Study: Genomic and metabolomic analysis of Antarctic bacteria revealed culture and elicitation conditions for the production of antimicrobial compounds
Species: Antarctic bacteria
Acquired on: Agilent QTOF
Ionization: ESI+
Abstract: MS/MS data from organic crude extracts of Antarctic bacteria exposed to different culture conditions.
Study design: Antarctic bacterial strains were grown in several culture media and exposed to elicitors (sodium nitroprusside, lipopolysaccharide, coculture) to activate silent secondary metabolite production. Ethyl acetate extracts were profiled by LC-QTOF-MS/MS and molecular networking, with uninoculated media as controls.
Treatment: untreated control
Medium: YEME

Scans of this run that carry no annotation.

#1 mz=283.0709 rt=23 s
59.0478 85
83.0656 120
116.0736 159
141.0175 126
150.0538 145
167.0504 90
192.0488 249
199.0862 201
219.0755 436
220.0767 124
240.1079 113
247.1736 121
269.0955 90
283.0677 999

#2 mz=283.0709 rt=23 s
84.0417 314
94.0615 177
100.0127 559
110.0622 167
135.0928 371
138.0142 213
148.0746 267
157.0679 210
170.0534 245
176.0676 485
184.0652 406
185.0711 999
191.0786 537
195.0393 160

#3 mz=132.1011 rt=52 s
58.0626 912
59.0698 999
60.0776 265
65.0340 93
73.0258 491
74.0289 70
74.0556 94
77.0332 150
78.0325 95
79.0491 99
91.0508 414
105.0326 71
107.0448 206
132.0992 755

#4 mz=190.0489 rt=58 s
60.0595 292
85.0049 289
86.0083 78
87.0377 64
89.0150 47
130.9520 55
132.0402 46
144.0196 999
145.0219 210
162.0273 53
165.0719 37
172.0117 637
173.0157 44
173.0341 40

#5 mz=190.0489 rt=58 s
58.9739 32
85.0057 131
86.0099 62
116.0262 61
144.0177 999
145.0228 139
148.0736 38
162.0263 55

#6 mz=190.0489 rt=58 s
57.0098 94
58.0436 57
60.0569 49
65.0190 70
85.0071 98
89.0145 999
90.0179 170
105.0327 48
106.0402 51
116.0251 845
117.0278 100
119.0212 48
144.0198 291
145.0257 73

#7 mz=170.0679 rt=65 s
68.0217 130
69.0289 594
86.0292 999
88.8825 109
99.0240 108
110.0368 90
113.0046 170
114.0202 213
124.0292 378
126.0090 224
127.0138 140
145.0126 118
152.0209 99
154.0371 140

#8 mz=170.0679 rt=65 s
56.9935 134
58.0390 293
65.0130 85
67.0159 73
68.0207 999
69.0175 171
69.0281 171
78.9985 95
86.0295 378
106.0332 65
114.0080 62
114.0235 62
115.0191 61
116.0151 86

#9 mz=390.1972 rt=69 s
86.0836 488
104.0440 206
138.0387 374
183.0838 166
196.0758 404
261.0744 999
262.0773 360
263.0985 166
269.0602 265
277.0938 344
292.1482 185
293.1320 647
329.1270 220
350.0695 158

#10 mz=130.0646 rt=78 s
59.0471 42
60.0534 61
77.0079 93
86.0662 999
87.0686 73

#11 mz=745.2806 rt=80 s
120.0807 93
203.0770 40
235.1064 43
329.1431 44
371.1341 39
417.1357 63
444.1735 50
536.2101 188
537.2204 33
564.2053 844
565.2084 334
566.2076 70
727.2602 90
745.2816 999

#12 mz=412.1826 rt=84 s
159.0545 357
188.0341 999
189.0362 237
205.0611 174
219.0889 113
247.0632 300
266.0794 426
268.0454 164
270.0605 226
287.0967 208
314.1284 200
326.1321 150
385.1737 283
397.1506 196

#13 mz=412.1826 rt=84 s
186.0110 163
188.0311 999
189.0345 329
219.0751 297
247.0691 584
249.0820 153
265.0483 157
265.0775 442
281.0462 321
299.0645 405
301.0967 190
307.0311 154
311.1086 168
342.1105 192

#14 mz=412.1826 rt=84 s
84.0121 674
112.0269 561
120.0537 927
129.9998 577
143.0455 433
147.0319 348
151.9954 371
152.9973 675
165.0373 691
175.0509 999
221.0551 458
227.0800 888
228.0902 421
242.0801 518

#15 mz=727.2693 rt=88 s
136.0418 187
203.0468 161
245.0572 205
303.0817 137
426.1348 455
437.1575 269
483.1536 347
518.1757 381
681.2371 999
681.3458 145
682.2529 422
683.2464 224
709.2359 569
710.2521 241

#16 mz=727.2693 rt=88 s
245.0529 266
302.0755 83
329.1107 82
380.1228 117
426.1375 131
437.1412 156
483.1526 263
518.1710 192
564.1706 83
564.1949 93
681.2445 999
682.2497 390
683.2595 98
709.2458 92

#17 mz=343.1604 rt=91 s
86.0656 88
131.0379 54
142.0278 66
144.9985 59
153.0527 58
177.0176 429
181.0339 65
188.0326 464
196.0587 999
197.0601 82
230.0445 182
231.0449 129
285.0553 57
297.1142 52

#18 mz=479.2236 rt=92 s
70.0343 155
71.0388 73
120.0454 67
138.0177 257
159.0556 69
196.0600 999
197.0585 135
227.0381 205
269.0549 148
293.1108 979
294.1133 205
324.0876 60
366.1022 84
390.0388 103

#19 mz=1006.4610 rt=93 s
293.7407 7
476.3626 12
505.2002 7
590.3672 12
599.2756 12
935.4287 13
1006.4662 999

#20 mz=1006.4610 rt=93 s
132.0980 12
244.1235 23
441.2030 13
479.2137 23
479.2852 9
501.1764 15
513.2708 10
562.2542 13
589.2944 11
617.3036 18
622.3478 12
746.3887 8
766.3775 14
1006.4639 999

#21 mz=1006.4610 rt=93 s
58.0627 27
169.0902 20
248.1427 17
307.1373 11
479.2415 11
528.2883 11
660.3047 12
771.4108 22
909.4909 11
934.5142 15
978.4571 21
978.4968 13
992.7951 11
1006.4623 999

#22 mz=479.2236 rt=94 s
69.0314 168
141.0871 97
205.1053 82
215.0929 58
218.1318 66
238.0658 128
293.1382 62
362.1736 175
366.1513 106
392.2056 88
422.1699 60
461.1294 134
465.2068 63
479.2288 999

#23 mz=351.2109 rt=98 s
86.0912 43
158.0489 23
191.0769 18
253.1940 22
255.1731 40
274.1093 26
291.1809 27
307.1216 29
308.0381 28
324.1611 32
327.1273 29
333.1945 28
345.6711 23
351.2114 999

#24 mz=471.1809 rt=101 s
86.0982 250
95.0576 240
120.0430 208
121.0612 265
129.0146 131
142.9402 155
184.0585 143
195.0617 999
213.0692 488
214.0717 254
281.0955 380
282.1026 262
301.0950 190
340.1187 129

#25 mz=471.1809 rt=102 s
86.0951 43
178.0915 44
205.0933 135
213.0704 65
227.1285 57
245.1096 37
279.2153 48
309.1330 48
313.1685 68
318.1740 59
325.2115 45
385.1447 54
437.2477 49
471.1822 999

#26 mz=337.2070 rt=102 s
95.0792 97
138.0205 152
146.0209 105
154.0788 335
179.1110 121
207.1088 146
215.1182 90
224.1202 999
231.8008 91
268.2933 218
291.0859 96
292.1342 176
293.1223 95
337.2073 761

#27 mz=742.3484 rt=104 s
327.1096 25
428.1287 39
442.0830 24
502.2511 37
513.2614 25
521.2584 29
525.1656 31
581.3137 24
617.2184 25
698.3123 26
714.3311 27
724.3464 28
728.2032 48
742.3528 999

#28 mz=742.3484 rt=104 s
140.0637 103
160.0411 37
182.0769 55
203.0953 42
302.1090 38
308.2142 74
330.0546 33
405.1914 40
406.0964 33
413.1565 55
465.2239 34
616.1818 42
698.3203 38
742.3526 999

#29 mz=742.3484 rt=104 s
76.0012 113
107.0501 109
132.0994 203
194.9976 103
227.0926 97
229.1515 99
278.1100 116
494.2011 94
670.3185 131
671.3362 107
698.3286 521
699.3234 206
715.3657 121
742.3514 999

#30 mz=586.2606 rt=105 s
153.0286 28
218.1115 32
241.1319 44
293.2855 22
410.0979 30
424.2299 26
458.1923 26
459.2475 22
461.2245 19
474.2739 37
487.1165 26
568.2581 36
569.1985 21
586.2616 999

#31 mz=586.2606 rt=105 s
70.0637 141
71.0691 205
163.0199 132
178.0256 126
183.1481 134
201.0899 160
255.1408 130
256.0889 135
354.1652 143
380.1861 138
393.1768 163
558.2611 192
569.2492 209
586.2610 999

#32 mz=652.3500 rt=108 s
154.0798 250
340.1123 534
377.1388 217
439.1786 659
440.1782 227
440.2062 543
490.2261 373
521.2534 205
522.2486 315
534.2502 206
539.2621 835
552.2607 934
553.2721 376
652.3418 999

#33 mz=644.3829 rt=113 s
256.1248 40
270.1456 39
304.1807 90
341.2092 35
391.2174 209
392.2248 45
405.2268 67
419.2490 54
509.2899 73
513.2853 46
527.3026 102
626.3746 164
627.3741 78
644.3837 999

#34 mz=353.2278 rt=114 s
112.1150 81
126.0464 35
132.0001 34
153.0594 37
176.0698 37
201.1968 47
215.1044 54
235.1304 34
262.0973 64
279.0912 38
311.1927 47
312.1563 35
335.2327 46
353.2297 999

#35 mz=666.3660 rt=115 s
72.0810 33
319.0651 21
326.1602 19
349.2151 14
395.1834 47
405.2274 34
463.2333 13
468.2210 17
522.1971 17
536.2559 27
538.2496 53
538.5551 13
622.3204 16
666.3678 999

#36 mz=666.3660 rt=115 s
167.0460 34
294.0992 51
389.1166 37
425.1660 39
454.1911 60
506.1512 27
521.2676 31
535.3146 35
538.2430 70
539.2430 47
552.2675 27
630.3946 34
648.3466 41
666.3720 999

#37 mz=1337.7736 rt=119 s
680.3803 999
681.3858 204
682.3915 40
683.3998 34
1106.5063 40
1337.7706 347

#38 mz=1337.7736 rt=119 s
395.1703 45
552.2592 39
680.3834 999
681.3859 483
682.3846 122
910.4415 33
1337.7576 49

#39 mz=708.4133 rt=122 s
155.0968 28
173.0972 27
259.1351 14
319.1021 16
340.1991 12
341.2090 17
373.2056 10
409.2520 8
524.1772 10
561.1931 22
584.3600 9
595.3426 10
690.4260 9
708.4235 999

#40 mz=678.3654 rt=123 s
235.2222 295
340.2104 359
397.1799 492
427.2332 301
434.2356 275
439.1974 322
453.2463 284
466.2338 508
510.2612 429
510.2868 368
552.2710 999
565.3002 937
567.3118 377
662.3793 419

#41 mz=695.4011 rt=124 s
340.1112 87
341.1069 106
436.1798 102
453.1954 150
454.1956 249
566.2738 147
567.2842 358
568.2779 116
581.3090 117
582.3158 191
583.3110 83
677.3752 82
677.3986 74
695.4036 999

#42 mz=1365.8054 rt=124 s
694.3984 999
695.3999 309
696.4058 48
1365.8087 408

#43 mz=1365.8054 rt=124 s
694.4012 999
695.4018 410
696.4022 110

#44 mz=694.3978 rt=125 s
395.2136 74
407.1843 76
439.1794 143
453.1953 140
468.2416 97
519.2655 76
536.3093 75
538.2366 164
566.2795 415
567.2785 248
581.3154 230
583.3329 87
676.4015 84
694.4019 999

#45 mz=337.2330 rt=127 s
72.0804 191
73.0825 43
111.0403 59
139.0354 13
166.0924 16
168.1385 26
179.1073 26
225.1006 29
226.1100 14
294.1124 33
322.3253 18
322.3525 41
323.3465 43
337.2337 999

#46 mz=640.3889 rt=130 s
236.1574 63
318.2006 105
319.1986 111
388.2173 51
392.2124 128
405.2312 340
406.2375 69
410.2212 60
509.2939 295
511.2924 53
604.3641 67
622.3730 292
623.3833 173
640.3905 999

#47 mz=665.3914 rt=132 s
407.2336 31
435.2301 42
452.2357 92
453.2414 158
454.2368 46
534.3017 31
551.3080 131
552.3113 502
553.3142 83
566.3229 51
603.3642 29
647.3859 70
648.3754 27
665.3970 999

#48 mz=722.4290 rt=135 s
566.2884 9
722.4334 999

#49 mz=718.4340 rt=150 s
177.1091 7
571.5205 13
575.3459 10
605.3533 18
714.2125 13
718.4425 999

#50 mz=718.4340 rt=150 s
87.0424 103
315.1349 77
350.1749 97
432.2316 81
444.2785 90
492.2593 71
506.2782 179
524.2582 67
605.3523 595
606.3525 225
607.3577 129
674.4072 83
700.4296 75
718.4423 999

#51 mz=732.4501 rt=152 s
732.4653 999

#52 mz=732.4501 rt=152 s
506.3061 442
619.3754 999

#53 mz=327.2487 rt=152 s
95.1058 205
106.1035 215
111.1403 71
151.1660 96
309.8494 53
310.3329 999
311.3334 261
312.3436 164
313.3417 98

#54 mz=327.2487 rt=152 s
57.0881 999
58.0854 229
69.0864 32
71.1022 867
75.1068 179
86.0779 336
88.0935 90
95.1065 72
100.0919 167
129.0908 249
145.1034 109
311.3362 41

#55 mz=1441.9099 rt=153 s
732.4564 999
733.4614 405
734.4514 63
735.3187 33
1441.9152 432

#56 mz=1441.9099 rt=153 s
732.4525 999
733.4554 463
734.4608 109
735.4573 43

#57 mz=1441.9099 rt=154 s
732.4507 999
733.4572 292
734.4559 104

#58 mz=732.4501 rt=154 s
353.2005 11
441.2267 12
460.2830 7
506.2738 10
619.3672 7
620.3657 8
670.1321 10
727.9248 7
732.4526 999

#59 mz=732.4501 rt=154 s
117.0915 16
619.3591 36
728.7308 7
730.2433 9
732.4569 999

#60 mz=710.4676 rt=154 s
86.0976 274
132.0991 245
173.1237 267
245.1793 999
288.1502 269
292.2254 361
419.2504 764
420.2523 337
430.2636 303
448.2933 454
579.3683 210
580.3696 233
692.4508 205
710.4736 300

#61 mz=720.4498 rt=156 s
340.1914 8
491.2857 6
533.3433 6
607.3651 6
646.4363 8
665.5305 7
720.4551 999

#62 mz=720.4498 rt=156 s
314.1233 27
421.2720 30
464.2603 23
478.2815 24
508.2962 141
561.3527 24
589.3546 23
607.3681 290
608.3682 153
609.3641 82
658.4117 29
676.4142 23
702.4480 30
720.4559 999

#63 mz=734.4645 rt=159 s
734.4717 999

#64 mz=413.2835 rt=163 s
226.1723 6
230.0526 6
269.1473 8
301.1024 9
371.3182 6
377.2918 13
397.2120 9
413.2855 999

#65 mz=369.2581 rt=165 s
116.8980 210
158.0518 999
242.0031 970
310.3109 636
351.3005 868
352.3314 577
354.1254 448

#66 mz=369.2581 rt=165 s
73.0538 399
83.0886 585
83.1035 130
87.0492 999
88.0838 527
106.0940 184
115.0955 527
131.0601 677
179.0834 310
183.2016 224
256.2771 261
312.3335 157
356.0697 669
365.7291 783

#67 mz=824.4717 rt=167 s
391.2712 20
397.7580 10
640.2800 20
665.4547 17
690.5600 12
710.2623 30
711.3865 30
739.3610 11
758.1607 17
762.4034 10
809.6578 14
818.0431 16
820.6564 10
824.4739 999

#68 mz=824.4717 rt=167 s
72.0810 112
149.0936 371
163.1076 138
205.1591 132
219.1718 337
430.2560 110
609.2845 89
649.2198 88
665.3880 124
688.4264 167
689.4236 167
707.4275 101
807.5347 114
824.4786 999

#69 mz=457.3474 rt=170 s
88.0770 120
111.0744 199
131.0849 182
139.0363 63
162.0480 205
214.9917 142
220.1806 54
226.0984 68
252.2665 45
285.2897 113
291.2133 22
302.2386 174
378.0980 83
457.3503 999

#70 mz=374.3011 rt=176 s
69.0687 16
185.1305 28
215.1754 56
356.3401 23
374.3011 999

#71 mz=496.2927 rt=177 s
182.0910 266
496.2927 999

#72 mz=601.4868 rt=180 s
345.2657 22
366.1258 7
375.2791 9
533.7506 5
601.4906 999

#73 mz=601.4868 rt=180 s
290.8815 6
345.2430 50
346.2582 18
373.2936 10
376.3314 7
400.2855 6
417.2406 6
496.1329 13
532.7928 15
541.1038 13
559.4154 9
601.4910 999

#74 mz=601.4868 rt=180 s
115.0889 56
212.2318 44
252.1512 58
318.3228 60
345.2512 999
346.2510 207
347.2483 113
373.2806 762
374.2836 350
375.2917 48
488.3590 45
557.4963 45
558.4914 46
601.4888 851

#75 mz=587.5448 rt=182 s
377.3117 9
587.5491 999

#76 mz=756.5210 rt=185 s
91.0516 29
125.0978 16
153.1288 19
265.1823 36
266.1734 23
283.1976 13
447.3138 18
463.3012 18
621.4266 14
672.4445 16
689.4632 77
690.4485 30
707.4671 14
756.5253 999

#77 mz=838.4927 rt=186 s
605.9053 23
754.4897 24
762.6510 31
834.2413 29
834.7407 30
838.4984 999

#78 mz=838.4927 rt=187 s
266.1693 57
338.2416 34
402.1599 74
509.2921 11
620.3214 51
725.3711 82
753.5110 56
764.0554 28
826.0339 39
835.0704 33
838.4933 999

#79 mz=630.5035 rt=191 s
627.7050 8
630.5069 999

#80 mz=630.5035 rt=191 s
83.0814 134
94.0670 39
190.0469 65
252.1586 89
269.1915 91
293.1976 66
319.2155 61
332.2580 38
353.1716 44
379.2217 43
436.3236 102
612.5038 43
613.5080 60
630.5094 999

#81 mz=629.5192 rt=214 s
120.0375 7
373.2784 19
373.3000 9
586.4338 7
587.4376 7
629.5242 999

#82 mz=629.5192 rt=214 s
257.2605 7
333.2904 7
373.2803 45
374.2932 9
375.2420 10
377.3183 26
474.3138 6
586.4256 17
629.5222 999

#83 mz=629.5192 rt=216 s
173.0975 15
256.2287 8
361.0884 15
373.2814 30
374.2829 8
377.3178 6
403.7252 6
629.5242 999

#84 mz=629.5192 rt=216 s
373.2803 999
374.2847 229
629.5209 870

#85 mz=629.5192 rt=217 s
373.2831 999
374.2858 185
375.2833 39
629.5239 639

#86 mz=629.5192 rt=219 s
209.1122 10
351.3140 18
373.2794 48
374.2837 31
377.3210 10
629.5220 999

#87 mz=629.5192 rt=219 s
115.0840 42
373.2808 999
374.2852 135
375.2819 50
629.5204 779

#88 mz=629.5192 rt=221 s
99.0668 6
309.2890 21
349.2861 27
373.2797 32
374.2752 49
523.2589 10
626.0799 8
629.5239 999

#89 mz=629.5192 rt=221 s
73.0621 31
123.0413 32
163.0461 68
309.2927 37
373.2816 999
374.2886 203
375.2866 87
585.4030 43
586.5667 37
629.5235 594

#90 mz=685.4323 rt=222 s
670.9485 6
685.4393 999

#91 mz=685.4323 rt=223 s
685.4369 999
